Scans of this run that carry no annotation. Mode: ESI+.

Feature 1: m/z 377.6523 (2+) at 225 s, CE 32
Ion m/z      Height
70.0654      604
84.0448      382
84.0811      226
86.0965      698
87.0555      582
88.0395      308
101.0724     296
110.0715     355
113.1083     180
141.1033     348
155.1196     321
183.1139     382
187.1452     634
200.1397     966
202.0481     293
228.1368     188
284.0782     306
302.7788     203
360.0736     216
360.6282     558
412.1461     449
527.1768     999

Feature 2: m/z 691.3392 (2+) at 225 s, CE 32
Ion m/z      Height
101.0708     32
105.0658     29
110.0717     96
129.1019     90
157.0975     40
183.1501     33
185.0930     28
216.0989     48
218.1499     59
258.1111     26
433.2456     35
570.2888     36
586.2731     33
590.2787     30
634.7984     153
635.3035     64
646.8185     46
647.3185     26
682.3433     61
682.8320     50
691.3408     999
1171.5430    48

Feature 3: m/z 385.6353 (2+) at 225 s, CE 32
Ion m/z      Height
84.0452      418
101.0698     275
110.0724     238
133.8948     155
172.9938     276
213.1273     179
276.6064     997
277.1101     181
309.1258     291
312.5995     644
313.1009     231
321.6076     305
363.1284     325
377.1230     387
385.6320     999
392.2877     155

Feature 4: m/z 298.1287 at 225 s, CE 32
Ion m/z      Height
73.0466      30
149.0461     29
166.0724     999
167.0561     13
226.0431     14
265.0207     18
266.0197     31
267.0023     12
267.9978     41
281.0517     55
282.0521     93
283.0347     34
284.0310     114
285.0253     13

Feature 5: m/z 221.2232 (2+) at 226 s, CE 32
Ion m/z      Height
72.0808      721
84.0810      654
84.9599      451
86.0967      999
90.9770      847
97.4781      229
100.8682     259
104.1077     266
112.1128     625
129.1026     534
133.0807     321
138.1298     481
188.9718     289
189.0090     336
207.0167     588
294.1782     450
382.0185     265

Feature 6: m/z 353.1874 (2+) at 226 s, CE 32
Ion m/z      Height
70.0650      66
84.0808      117
88.0393      200
130.0659     315
132.0811     302
143.0453     297
158.0857     90
159.0917     239
169.0771     89
170.0587     95
187.0869     87
241.1292     73
274.1189     350
276.1668     370
287.1617     104
295.6742     307
296.1750     68
344.1844     84
344.6761     121
353.1874     999
404.2616     495
405.2627     65

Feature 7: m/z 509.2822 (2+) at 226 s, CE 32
Ion m/z      Height
84.0809      254
86.0965      68
129.1024     999
130.0497     47
147.0765     72
185.1646     67
186.1238     174
222.1237     87
234.1090     64
240.1341     310
258.1450     60
315.1660     45
335.2058     52
353.2189     76
371.2301     110
419.2241     105
500.2775     204
500.7784     113
509.2827     443
548.2665     110
647.3340     95
760.4180     102

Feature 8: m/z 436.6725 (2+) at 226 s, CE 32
Ion m/z      Height
70.0652      999
76.0392      214
84.0444      453
101.0711     339
129.0656     94
145.0614     121
157.0973     162
163.0716     237
169.0613     117
181.0605     269
185.0918     207
199.0707     164
202.0834     87
209.0550     92
227.0651     375
242.1171     115
244.0903     155
260.1250     369
283.1053     109
347.1569     137
355.1245     306
613.2212     104

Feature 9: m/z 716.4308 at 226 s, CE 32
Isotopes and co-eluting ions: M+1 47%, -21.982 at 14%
Ion m/z      Height
112.8666     34
195.0629     582
223.9919     33
254.1362     999
254.1960     65
708.0974     36

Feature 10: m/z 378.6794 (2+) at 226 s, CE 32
Ion m/z      Height
70.0656      309
74.0599      463
84.0445      552
84.0808      229
86.0961      133
101.0697     168
102.0546     208
110.0712     665
129.0653     128
129.1027     146
130.0659     144
140.0709     278
156.0772     999
168.0661     137
185.0917     156
202.0503     129
203.1027     710
231.0972     359
269.1629     188
339.1470     123
378.6829     220
526.2587     296

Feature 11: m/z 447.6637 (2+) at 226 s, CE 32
Ion m/z      Height
70.0654      999
76.0395      345
84.0445      767
88.0396      166
101.0709     556
181.0606     483
185.0540     479
199.0711     289
227.0661     578
244.0913     242
260.1259     156
282.1083     323
344.1205     154
355.1251     313
364.1260     154
369.1379     655
370.1359     147
381.1489     213
483.1811     165
540.2029     851
635.2045     171
651.2333     204

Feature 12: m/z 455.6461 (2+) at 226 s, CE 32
Ion m/z      Height
70.0654      71
84.0446      84
101.0704     28
247.0712     25
278.5872     24
305.5938     33
314.1060     37
325.0951     22
333.6124     37
334.1010     44
342.6178     112
360.6115     21
383.6172     33
404.1237     24
418.1296     50
418.6292     39
427.1348     101
427.6373     40
440.6408     34
446.6407     87
447.1360     89
455.6460     999

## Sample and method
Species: Homo sapiens
Instrument: Thermo Q Exactive HF-X Orbitrap
This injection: clinical group: low semen quality; birth outcome: Not-live birth; material: seminal plasma; seminal quality: LSQ; chromatography: Reversed phase; Acquity UPLC HSS T3 C18 (100 x 2.1mm, 1.8um)
Study: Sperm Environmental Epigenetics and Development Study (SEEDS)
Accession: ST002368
